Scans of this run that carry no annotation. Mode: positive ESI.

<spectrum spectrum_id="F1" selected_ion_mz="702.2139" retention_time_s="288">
<Mz>215.144 223.055 241.063 271.206 279.116 297.125 299.060 335.178 355.071 359.028 371.103 377.094 397.062 429.089 433.156 445.122 453.125 509.189 565.251 621.312 643.291 644.302 702.217</Mz>
<i>29 169 28 59 120 23 26 61 97 42 106 22 62 71 63 80 252 633 247 1000 37 32 174</i>
</spectrum>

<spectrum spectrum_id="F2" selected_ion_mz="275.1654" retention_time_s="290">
<Mz>59.062 128.952 128.962 131.082 131.967 149.968 163.070 163.139 168.948 169.112 172.986 174.143 190.952 193.130 215.019 215.125 217.115 222.801 227.195 240.147 243.117 251.177 257.258 258.063 258.124 258.154 258.212 275.166</Mz>
<i>335 481 146 206 324 204 131 131 233 133 675 135 106 143 150 113 113 153 213 199 120 122 432 288 330 247 124 1000</i>
</spectrum>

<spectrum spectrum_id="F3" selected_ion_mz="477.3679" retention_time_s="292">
<Mz>59.063 149.023 167.034 275.164 293.175 419.317</Mz>
<i>358 1000 47 125 96 419</i>
</spectrum>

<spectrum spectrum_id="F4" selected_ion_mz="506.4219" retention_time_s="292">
<Mz>59.059 88.114 149.023 167.033 191.074 275.164 275.179 293.170 417.156 419.318 419.360 477.218 477.238 477.317 477.372 477.436</Mz>
<i>21 292 1000 53 33 128 48 51 48 554 101 26 103 52 351 34</i>
</spectrum>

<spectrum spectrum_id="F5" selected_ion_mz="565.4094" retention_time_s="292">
<Mz>59.063 69.043 119.086 129.053 147.060 149.022 167.039 179.070 191.071 207.059 275.160 293.179 397.057 413.321 419.212 419.319 431.343 453.131 477.255 477.303 477.343 477.380 506.313 506.387 506.425 506.452 509.187 548.327</Mz>
<i>35 41 69 136 33 672 64 29 30 31 175 47 33 348 67 1000 204 58 36 60 78 451 37 143 266 117 185 38</i>
</spectrum>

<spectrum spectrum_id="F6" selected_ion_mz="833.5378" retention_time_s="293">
<Mz>219.173 579.534 592.450 648.505 679.366 694.401 694.538 816.517 833.538</Mz>
<i>32 115 40 37 1000 115 35 52 143</i>
</spectrum>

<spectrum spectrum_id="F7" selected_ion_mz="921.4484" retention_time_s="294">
<Mz>207.999 301.140 505.207 506.208 643.287 697.520 717.482 719.504 817.478 882.528 902.495 904.513 921.459</Mz>
<i>67 80 22 26 120 369 27 131 37 150 247 1000 215</i>
</spectrum>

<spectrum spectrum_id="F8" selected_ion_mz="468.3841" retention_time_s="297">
<Mz>59.064 88.113 89.061 107.069 133.086 137.095 149.132 170.078 173.078 177.112 181.115 190.097 198.079 203.120 221.152 239.144 283.173 291.207 331.321 418.371 426.354 426.374 427.323 427.347 433.405 451.362 451.411 468.385</Mz>
<i>27 20 43 37 111 19 19 30 20 66 19 17 27 16 26 18 449 17 807 39 26 26 21 212 274 207 229 1000</i>
</spectrum>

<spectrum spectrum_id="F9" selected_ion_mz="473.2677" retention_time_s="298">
<Mz>59.063 88.113 147.020 195.127 283.177 331.323 361.099 413.271 414.263 415.399 417.160 426.342 427.342 433.327 433.405 438.358 451.367 451.416 456.409 468.251 468.275 468.317 468.385 468.449 468.485 473.266</Mz>
<i>334 18 19 15 247 398 23 55 33 14 149 17 98 16 172 26 142 157 26 29 37 248 717 36 22 1000</i>
</spectrum>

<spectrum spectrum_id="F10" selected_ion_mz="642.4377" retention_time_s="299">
<Mz>105.069 119.085 283.172 331.320 369.223 385.282 385.315 413.270 417.165 427.357 433.397 451.359 456.425 468.272 468.306 468.341 468.388 468.431 468.469 473.264 473.340 473.404 473.431 491.371 625.323 625.418 625.513 642.444</Mz>
<i>24 93 48 74 29 23 24 44 96 40 37 41 25 26 52 34 164 25 22 1000 549 47 119 24 73 786 44 525</i>
</spectrum>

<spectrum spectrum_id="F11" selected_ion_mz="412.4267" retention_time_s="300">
<Mz>59.063 87.046 149.023 175.128 205.083 209.082 219.056 233.169 279.098 279.166 313.133 313.156 313.263 337.116 337.157 337.211 363.332 395.257 395.350 395.369 395.382 412.432</Mz>
<i>319 38 1000 27 72 51 35 20 74 62 34 98 53 28 52 253 26 63 47 20 46 37</i>
</spectrum>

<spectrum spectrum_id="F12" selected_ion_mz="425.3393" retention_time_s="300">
<Mz>59.061 88.113 128.106 149.024 175.124 191.066 203.085 203.129 205.086 279.103 279.171 291.215 313.145 313.160 313.182 313.263 337.217 337.322 377.382 395.257 395.275 395.345 395.381 395.423 407.387 412.285 412.412 412.435</Mz>
<i>50 34 27 1000 32 42 34 69 113 71 61 41 43 43 32 43 206 50 47 101 82 48 156 60 49 147 176 104</i>
</spectrum>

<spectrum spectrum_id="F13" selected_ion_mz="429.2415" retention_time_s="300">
<Mz>59.061 149.022 165.089 175.135 191.066 205.083 239.153 279.164 313.126 313.146 313.199 313.273 337.114 337.217 363.323 367.267 395.259 395.289 395.387 395.406 407.350 412.291 412.379 412.435 425.183 425.306 425.338 425.391</Mz>
<i>85 576 190 67 140 130 94 135 71 197 232 72 111 407 116 174 120 80 407 151 82 256 62 103 83 62 1000 188</i>
</spectrum>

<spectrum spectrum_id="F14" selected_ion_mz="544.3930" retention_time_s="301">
<Mz>149.022 279.096 337.204 395.388 412.282 412.342 412.408 425.324 425.350 425.390 429.243 429.305 449.180 449.338 449.407 544.394</Mz>
<i>52 37 89 57 62 53 30 45 177 24 258 24 25 1000 68 422</i>
</spectrum>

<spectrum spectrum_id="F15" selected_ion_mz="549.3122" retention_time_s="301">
<Mz>119.088 149.023 154.123 266.179 279.155 313.159 337.207 337.266 353.126 369.332 395.261 395.391 412.275 412.290 412.428 412.451 425.215 425.272 425.341 429.237 429.272 429.308 449.247 449.342 449.416 493.248 507.275 544.404</Mz>
<i>23 41 32 45 40 43 88 64 25 33 66 31 49 103 42 21 29 21 289 201 29 35 22 1000 55 35 31 711</i>
</spectrum>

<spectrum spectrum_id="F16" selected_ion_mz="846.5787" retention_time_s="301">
<Mz>301.098 301.142 337.200 395.364 395.396 412.288 425.335 429.236 429.257 429.381 437.202 449.340 449.421 489.259 493.250 544.401 549.290 549.316 549.342 549.392 549.479 549.512 579.295 579.365 579.405 579.468 579.524 846.576</Mz>
<i>22 1000 27 27 41 31 99 41 44 26 21 437 25 56 28 237 56 51 53 32 48 36 86 25 38 49 86 102</i>
</spectrum>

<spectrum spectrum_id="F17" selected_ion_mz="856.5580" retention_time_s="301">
<Mz>59.063 184.073 301.143 337.214 385.275 413.262 425.333 429.243 429.321 449.341 455.324 456.319 544.399 549.324 549.409 549.517 579.301 579.353 579.430 579.478 579.528 671.505 846.427 846.469 846.527 846.578 846.620 856.550</Mz>
<i>53 36 1000 51 89 46 110 78 29 432 46 35 379 81 35 43 145 39 53 41 107 804 34 39 84 211 73 952</i>
</spectrum>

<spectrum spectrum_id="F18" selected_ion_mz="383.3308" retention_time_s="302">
<Mz>59.062 135.120 149.025 150.026 151.029 175.132 196.141 203.130 207.090 261.131 281.168 301.143 301.292 307.185 307.234 309.232 324.201 324.230 324.329 337.213 337.223 354.205 354.237 354.255 354.267 354.291 354.379 383.333</Mz>
<i>24 22 107 191 213 38 27 27 67 95 110 388 22 50 50 42 34 51 301 28 103 42 30 23 48 69 984 1000</i>
</spectrum>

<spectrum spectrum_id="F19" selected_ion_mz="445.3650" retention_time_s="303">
<Mz>301.144 354.371 383.332 413.266</Mz>
<i>111 64 130 1000</i>
</spectrum>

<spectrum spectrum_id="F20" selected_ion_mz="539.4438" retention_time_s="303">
<Mz>301.140 324.332 354.377 383.330 413.265 522.419</Mz>
<i>100 21 36 140 1000 53</i>
</spectrum>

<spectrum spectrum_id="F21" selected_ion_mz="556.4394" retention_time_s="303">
<Mz>149.098 191.107 252.121 301.139 354.372 383.332 413.265 445.243 445.353 522.420 539.444 539.469 539.485</Mz>
<i>25 28 43 109 72 119 1000 21 23 103 60 24 20</i>
</spectrum>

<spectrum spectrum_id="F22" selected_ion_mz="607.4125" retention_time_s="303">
<Mz>59.062 133.066 252.126 301.141 354.388 383.331 397.333 399.289 413.269 413.343 445.275 445.368 489.438 522.405 522.433 539.323 539.428 539.473 539.518 548.497 549.323 556.365 556.407 556.438 556.474 566.378 566.479 566.529</Mz>
<i>70 63 31 81 43 165 29 180 1000 24 46 58 27 96 44 34 66 31 59 85 40 57 33 129 51 52 75 29</i>
</spectrum>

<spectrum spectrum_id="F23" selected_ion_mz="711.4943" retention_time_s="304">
<Mz>59.063 184.073 383.330 413.266 556.452 607.388 675.425 675.546 711.499</Mz>
<i>96 497 18 102 18 29 141 872 1000</i>
</spectrum>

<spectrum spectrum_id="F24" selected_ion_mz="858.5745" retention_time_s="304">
<Mz>59.063 184.074 386.169 413.268 604.344 673.521 675.427 675.541 711.500 822.507 858.572</Mz>
<i>66 23 15 19 18 285 29 253 420 544 1000</i>
</spectrum>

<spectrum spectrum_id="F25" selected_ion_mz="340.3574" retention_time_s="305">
<Mz>149.023 301.141 340.358</Mz>
<i>121 1000 379</i>
</spectrum>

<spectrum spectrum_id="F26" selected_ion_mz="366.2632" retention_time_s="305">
<Mz>88.113 301.141 340.359 366.261</Mz>
<i>1000 510 388 59</i>
</spectrum>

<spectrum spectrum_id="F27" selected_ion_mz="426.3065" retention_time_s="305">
<Mz>101.060 279.090 284.295 301.141 340.173 340.358 366.263 366.370 409.271 409.296 409.401 426.312</Mz>
<i>31 39 45 1000 37 817 239 172 43 20 52 39</i>
</spectrum>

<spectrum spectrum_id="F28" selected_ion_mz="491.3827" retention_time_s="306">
<Mz>59.062 149.024 275.169 289.174 300.200 301.142 340.355 357.296 357.376 366.252 366.276 366.361 409.276 416.214 418.249 426.286 433.191 433.229 433.245 433.333 433.368 460.233 474.326 478.285 478.322 478.391 478.422 491.389</Mz>
<i>1000 346 89 62 40 712 588 112 78 96 87 44 90 102 47 56 76 128 47 778 64 59 70 40 70 823 120 347</i>
</spectrum>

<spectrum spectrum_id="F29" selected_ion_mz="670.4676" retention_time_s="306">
<Mz>119.085 133.062 135.082 149.025 239.241 289.179 301.141 340.358 357.295 366.253 366.269 367.276 385.294 416.221 426.307 433.333 433.376 433.405 474.297 478.247 478.389 491.380 491.447 501.357 519.373 653.443 653.473 670.473</Mz>
<i>737 104 111 144 130 214 583 501 71 105 166 65 422 74 140 858 69 61 111 74 1000 481 64 64 483 681 418 642</i>
</spectrum>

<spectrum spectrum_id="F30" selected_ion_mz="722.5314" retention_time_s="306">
<Mz>102.129 149.021 184.073 239.237 279.090 301.142 340.358 366.253 366.274 366.366 385.294 409.416 426.309 433.336 474.311 478.388 491.236 491.310 491.390 491.436 501.359 519.369 653.448 670.460 670.495 670.530 670.582 722.533</Mz>
<i>130 32 320 86 40 143 208 51 51 57 219 33 68 310 55 363 32 34 217 39 68 293 507 216 122 73 87 1000</i>
</spectrum>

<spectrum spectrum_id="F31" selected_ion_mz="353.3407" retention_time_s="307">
<Mz>59.065 69.071 74.098 119.964 127.089 139.120 142.117 151.062 179.105 209.093 235.170 289.196 335.293</Mz>
<i>56 594 332 64 74 51 87 54 143 94 1000 49 213</i>
</spectrum>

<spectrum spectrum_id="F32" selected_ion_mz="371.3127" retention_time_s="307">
<Mz>59.063 129.049 147.062 235.129 235.169 285.280 352.238 352.267 352.359 353.230 353.279 353.357 371.318</Mz>
<i>141 21 26 35 126 32 75 74 1000 30 49 442 28</i>
</spectrum>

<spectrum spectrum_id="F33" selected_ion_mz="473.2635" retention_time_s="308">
<Mz>59.063 149.023 150.026 151.027 167.035 168.041 169.037 279.158 281.172 391.283 393.298 393.340 473.263</Mz>
<i>101 1000 212 181 107 36 25 83 23 361 125 31 112</i>
</spectrum>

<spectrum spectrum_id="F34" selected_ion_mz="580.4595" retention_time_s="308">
<Mz>59.063 133.066 149.023 150.027 151.029 167.034 168.037 191.064 279.165 281.167 301.143 302.146 352.357 391.286 393.143 393.244 393.295 393.328 393.354 393.404 413.293 473.260 473.307 473.356 473.384 473.426 527.475 545.490</Mz>
<i>124 45 1000 231 163 130 131 40 250 126 379 372 84 695 44 51 354 131 44 53 46 415 107 59 68 39 41 42</i>
</spectrum>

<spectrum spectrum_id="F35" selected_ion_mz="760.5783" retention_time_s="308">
<Mz>59.063 184.073 301.141 302.144 391.283 510.194 566.252 580.463 592.452 605.415 622.321 622.448 702.552</Mz>
<i>36 39 27 23 35 45 32 31 1000 39 182 56 32</i>
</spectrum>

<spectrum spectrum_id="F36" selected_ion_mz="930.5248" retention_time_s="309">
<Mz>184.074 207.999 592.455 599.506 723.542 745.521 802.543 843.495 876.559 930.533</Mz>
<i>103 48 29 132 23 87 39 26 1000 907</i>
</spectrum>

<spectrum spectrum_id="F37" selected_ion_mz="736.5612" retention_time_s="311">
<Mz>184.073 551.501 569.461 678.507 701.561 710.427 710.510 736.554</Mz>
<i>188 21 21 259 1000 122 175 126</i>
</spectrum>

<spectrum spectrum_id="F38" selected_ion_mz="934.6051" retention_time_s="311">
<Mz>184.072 527.302 623.507 637.307 678.510 693.365 701.561 710.514 731.418 736.507 736.555 749.430 805.496 876.559 883.538 900.560</Mz>
<i>29 27 1000 21 102 44 180 43 25 23 59 63 23 179 159 329</i>
</spectrum>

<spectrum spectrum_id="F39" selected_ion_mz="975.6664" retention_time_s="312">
<Mz>59.063 184.074 415.184 471.236 527.305 581.254 623.502 637.302 639.430 675.361 678.506 693.368 701.564 731.416 749.423 805.497 876.563 883.536 883.577 900.564 934.532 934.636 975.674</Mz>
<i>28 19 20 20 47 30 521 48 13 21 48 65 88 38 88 36 279 64 16 172 20 636 1000</i>
</spectrum>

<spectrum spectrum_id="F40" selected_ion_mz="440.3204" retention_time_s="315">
<Mz>55.065 57.071 59.051 59.064 60.067 69.071 71.084 87.046 88.111 101.063 115.075 301.067 405.284</Mz>
<i>61 187 127 792 319 68 209 1000 387 166 442 286 498</i>
</spectrum>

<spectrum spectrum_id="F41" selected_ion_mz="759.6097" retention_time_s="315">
<Mz>184.073 313.275 523.262 599.506 700.445 701.561</Mz>
<i>68 101 153 1000 37 162</i>
</spectrum>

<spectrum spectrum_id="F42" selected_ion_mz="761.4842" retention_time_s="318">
<Mz>219.173 576.503 653.435 670.469 704.524 711.496</Mz>
<i>47 83 98 33 152 1000</i>
</spectrum>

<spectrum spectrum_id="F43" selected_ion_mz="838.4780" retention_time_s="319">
<Mz>184.074 313.273 599.503 649.520 711.495 778.537 780.543 784.513 838.479</Mz>
<i>44 85 767 37 89 1000 53 638 527</i>
</spectrum>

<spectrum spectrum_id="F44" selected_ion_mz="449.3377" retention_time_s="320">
<Mz>59.063 149.023 167.031 219.053 289.178 307.197 337.220 447.350 449.337</Mz>
<i>1000 535 22 21 22 53 33 154 282</i>
</spectrum>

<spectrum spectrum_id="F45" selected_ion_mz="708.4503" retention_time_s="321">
<Mz>88.112 184.073 621.344 679.371 701.561</Mz>
<i>93 441 367 488 1000</i>
</spectrum>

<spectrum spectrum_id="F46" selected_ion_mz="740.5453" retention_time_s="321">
<Mz>88.113 184.073 311.260 595.471 621.352 679.379 701.558 708.426 708.540 718.522 736.519 740.546</Mz>
<i>145 39 30 265 67 77 227 174 15 22 576 1000</i>
</spectrum>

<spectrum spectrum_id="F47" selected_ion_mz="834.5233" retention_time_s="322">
<Mz>184.073 595.470 649.518 693.482 701.562 708.432 736.516 740.548 828.555 834.526</Mz>
<i>159 51 800 92 57 19 175 461 933 1000</i>
</spectrum>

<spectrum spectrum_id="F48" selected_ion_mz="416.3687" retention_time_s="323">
<Mz>111.046 119.087 129.053 143.070 161.081 279.092 351.245 352.263 352.357 366.187 366.240 366.270 366.350 366.374 399.351</Mz>
<i>49 30 51 121 31 47 44 32 1000 35 25 248 22 177 180</i>
</spectrum>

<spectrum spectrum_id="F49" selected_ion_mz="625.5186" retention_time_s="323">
<Mz>59.063 119.086 121.102 131.085 133.100 135.118 143.074 147.115 151.146 161.082 203.180 269.230 279.096 284.296 339.288 351.234 352.237 352.252 352.358 366.234 366.267 366.374 367.320 393.304 399.351 416.244 416.292 625.519</Mz>
<i>10 14 14 12 17 15 22 10 10 12 12 10 18 9 101 10 16 10 347 11 71 50 20 10 87 20 11 1000</i>
</spectrum>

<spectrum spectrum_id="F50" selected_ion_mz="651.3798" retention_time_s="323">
<Mz>339.290 352.356 366.264 399.351 625.521 651.377</Mz>
<i>103 178 45 54 1000 43</i>
</spectrum>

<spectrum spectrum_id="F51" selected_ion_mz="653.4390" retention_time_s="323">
<Mz>119.086 159.081 339.288 352.362 366.267 399.347 595.308 595.337 625.519 651.392 651.487 651.540 653.437</Mz>
<i>409 28 90 122 22 40 27 26 1000 118 20 24 695</i>
</spectrum>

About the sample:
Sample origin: Mus musculus
This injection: genotype: Abca1/Abcg1 double knockout, cone specific; time: 1 year old; material: retinal tissue
Dataset: Metabolomics Workbench ST000682 - GNPS - Retinal tissue knockout to study efflux of cholesterol (AGCA1/G1 double KO - TY and LysM cre) - part II
